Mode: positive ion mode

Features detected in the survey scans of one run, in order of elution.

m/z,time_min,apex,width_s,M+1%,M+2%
436.175,3.81,9.1e0,5,-,-
117.935,3.81,5.1e0,6,-,-
545.135,3.85,7.1e0,6,-,-
608.098,3.86,4.1e1,4,-,-
636.081,3.86,1.5e1,7,-,-
632.093,3.86,5.1e0,7,-,-
407.171,3.86,2.4e1,4,-,-
185.988,3.86,2.0e1,7,-,-
580.744,3.87,1.3e1,4,-,-
587.147,3.88,2.9e1,3,-,-
342.140,3.88,1.1e1,2,-,-
723.089,3.90,4.1e1,3,-,-
568.902,3.90,1.3e1,4,-,-
142.966,3.90,8.1e0,3,-,-
177.062,3.91,1.5e1,2,-,-
385.132,3.92,3.0e1,2,-,-
112.015,3.92,9.0e0,4,-,-
615.149,3.92,2.6e1,4,-,-
627.158,3.92,2.5e1,3,-,-
663.071,3.92,1.6e1,3,-,-
169.975,3.93,1.0e1,4,-,-
128.954,3.95,3.8e1,14,-,-
114.970,3.95,9.1e0,4,-,-
130.970,3.96,3.5e1,24,-,-
179.073,3.96,1.0e1,3,-,-
145.974,3.96,7.9e0,6,-,-
728.202,3.97,3.1e1,2,-,-
186.967,3.97,2.5e1,5,-,-
107.075,3.97,6.1e0,5,-,-
155.002,3.98,3.3e1,7,-,-
291.185,3.99,3.0e1,4,-,-
102.095,3.99,2.3e1,8,-,-
111.981,4.00,1.8e1,4,-,-
110.019,4.00,1.3e1,12,-,-
355.066,4.00,1.3e1,3,-,-
112.021,4.00,1.1e1,4,-,-
115.969,4.01,1.2e1,4,-,-
610.281,4.02,2.4e1,3,-,-
201.014,4.02,1.7e1,5,-,-
112.966,4.03,1.2e1,5,-,-
140.996,4.03,5.0e0,4,-,-
186.959,4.03,2.8e1,7,-,-
112.016,4.03,1.1e1,4,-,-
561.065,4.03,9.1e0,3,-,-
432.284,4.04,3.5e1,2,-,-
445.122,4.05,2.4e1,3,-,-
583.129,4.05,8.1e0,5,-,-
597.145,4.06,1.4e1,3,-,-
110.017,4.06,6.2e0,3,-,-
728.217,4.08,2.2e1,3,-,-
733.061,4.08,2.9e1,3,-,-
194.509,4.08,1.2e1,4,-,-
436.021,4.09,4.4e1,4,-,-
293.072,4.09,3.6e1,3,-,-
787.240,4.09,3.0e1,4,-,-
115.969,4.13,1.1e1,3,-,-
111.986,4.14,1.2e1,7,-,-
773.200,4.15,3.6e1,3,-,-
610.259,4.15,2.8e1,5,-,-
568.426,4.15,1.9e1,4,-,-
660.086,4.15,1.3e1,5,-,-
610.268,4.16,4.1e1,4,-,-
1182.215,4.16,3.7e1,2,-,-
330.555,4.16,3.1e1,3,-,-
593.139,4.16,1.9e1,6,-,-
569.179,4.17,2.5e1,4,-,-
155.002,4.18,3.4e1,12,-,-
102.094,4.18,2.5e1,9,-,-
594.134,4.18,1.3e1,4,-,-
128.953,4.19,3.9e1,11,15,-
100.511,4.19,9.1e0,2,-,-
143.957,4.19,8.1e0,8,-,-
177.054,4.21,2.6e1,3,-,-
182.987,4.22,2.4e1,4,-,-
110.021,4.22,1.4e1,9,-,-
185.991,4.24,2.1e1,9,-,-
139.982,4.24,1.9e1,3,-,-
112.019,4.24,1.4e1,12,-,-
110.024,4.25,9.0e0,4,-,-
151.043,4.26,1.1e1,4,-,-
158.007,4.26,1.1e1,3,-,-
529.048,4.29,2.9e1,4,-,-
619.125,4.29,1.6e1,3,-,-
568.194,4.29,4.1e0,3,-,-
536.237,4.30,3.0e1,3,-,-
102.094,4.32,2.7e1,16,-,-
611.164,4.32,2.5e1,7,-,-
338.088,4.32,1.6e1,3,-,-
142.961,4.32,8.1e0,3,-,-
102.096,4.33,2.6e1,4,-,-
110.023,4.33,8.1e0,5,-,-
184.972,4.33,5.1e0,6,-,-
130.972,4.34,4.1e1,15,-,-
155.006,4.34,3.9e1,7,-,-
535.137,4.35,1.4e1,4,-,-
488.115,4.35,6.1e0,3,-,-
182.989,4.35,2.4e1,7,-,-
100.511,4.35,1.1e1,9,-,-
395.106,4.37,1.4e1,3,-,-
337.074,4.38,3.9e1,3,-,-
426.032,4.38,2.9e1,2,-,-
1021.254,4.38,6.1e0,2,-,-
105.035,4.39,3.7e1,3,-,-
811.130,4.39,3.5e1,4,-,-
112.018,4.39,2.1e1,4,-,-
771.215,4.40,2.9e1,3,-,-
664.088,4.41,3.3e1,4,-,-
201.010,4.41,2.3e1,7,-,-
1302.260,4.41,4.2e1,4,-,-
791.208,4.41,3.5e1,3,-,-
809.204,4.41,2.0e1,3,-,-
421.065,4.42,2.8e1,3,-,-
110.017,4.42,1.1e1,6,-,-
219.108,4.43,3.5e1,3,-,-
681.110,4.43,3.2e1,4,-,-
518.259,4.44,1.0e1,4,-,-
156.980,4.44,7.1e0,8,-,-
182.991,4.46,2.2e1,4,-,-
143.967,4.46,1.2e1,6,-,-
566.182,4.46,1.0e1,4,-,-
142.967,4.46,1.0e1,5,-,-
111.991,4.47,1.2e1,4,-,-
581.162,4.49,1.1e1,6,-,-
771.220,4.50,3.3e1,3,-,-
737.078,4.50,3.2e1,4,-,-
802.233,4.51,2.0e1,3,-,-
100.014,4.51,4.1e0,4,-,-
682.138,4.52,3.7e1,3,-,-
565.154,4.52,2.4e1,3,-,-
131.971,4.53,5.1e0,4,-,-
110.022,4.55,1.3e1,7,-,-
111.987,4.57,1.9e1,6,-,-
496.219,4.57,1.8e1,4,-,-
159.970,4.57,1.0e1,5,-,-
169.985,4.58,1.0e1,5,-,-
789.216,4.59,1.3e1,4,-,-
186.959,4.60,2.8e1,4,-,-
142.966,4.60,1.0e1,7,-,-
171.994,4.60,8.3e0,4,-,-
578.160,4.61,1.1e1,4,-,-
143.962,4.61,1.0e1,3,-,-
347.178,4.62,2.9e1,4,-,-
163.135,4.63,1.2e1,3,-,-
577.163,4.63,2.5e1,4,-,-
139.028,4.63,6.1e0,7,-,-
153.025,4.64,7.1e0,2,-,-
481.974,4.65,5.1e0,3,-,-
539.233,4.66,1.9e1,4,-,-
117.966,4.66,6.2e0,5,-,-
185.987,4.68,1.6e1,9,-,-
114.974,4.68,1.0e1,10,-,-
137.993,4.68,5.1e0,4,-,-
464.140,4.70,3.8e1,4,-,-
201.010,4.70,2.3e1,11,-,-
111.982,4.70,1.6e1,9,-,-
110.026,4.70,1.4e1,4,-,-
102.094,4.72,3.4e1,4,-,-
130.968,4.72,3.3e1,4,-,-
754.253,4.72,1.6e1,3,-,-
143.959,4.72,8.1e0,3,-,-
115.968,4.73,1.3e1,5,-,-
655.186,4.75,3.8e1,3,-,-
110.020,4.75,1.4e1,8,-,-
100.512,4.75,1.1e1,5,-,-
139.991,4.76,1.0e1,6,-,-
130.971,4.77,4.0e1,22,-,-
322.065,4.77,3.0e1,2,-,-
201.013,4.78,2.3e1,12,-,-
102.096,4.79,2.2e1,4,-,-
112.021,4.79,2.1e1,11,-,-
100.509,4.79,1.1e1,5,-,-
171.999,4.79,8.1e0,6,-,-
169.982,4.79,7.1e0,5,-,-
145.930,4.79,8.6e0,3,-,-
577.160,4.80,3.0e1,3,-,-
139.965,4.80,9.1e0,4,-,-
595.173,4.81,3.8e1,12,-,-
107.073,4.83,6.1e0,3,-,-
111.521,4.83,6.1e0,4,-,-
678.092,4.84,3.9e1,4,-,-
624.287,4.84,2.9e1,4,-,-
115.967,4.84,1.4e1,9,-,-
147.051,4.85,4.1e1,3,-,-
155.005,4.85,3.5e1,3,-,-
856.149,4.85,2.9e1,3,-,-
428.570,4.85,1.5e1,2,-,-
758.376,4.85,6.2e0,5,-,-
813.173,4.85,2.8e1,3,32,-
1624.341,4.85,2.1e1,4,-,-
816.201,4.85,1.3e1,4,-,-
797.666,4.86,2.8e1,5,-,-
1263.340,4.86,1.9e1,3,-,-
143.962,4.86,9.1e0,3,-,-
774.972,4.87,2.4e1,3,-,-
914.105,4.87,1.3e1,3,-,-
651.100,4.87,1.1e1,3,-,-
793.206,4.88,4.5e1,4,-,-
824.633,4.88,1.4e1,4,-,-
413.071,4.89,2.6e1,5,-,-
114.976,4.89,8.1e0,4,-,-
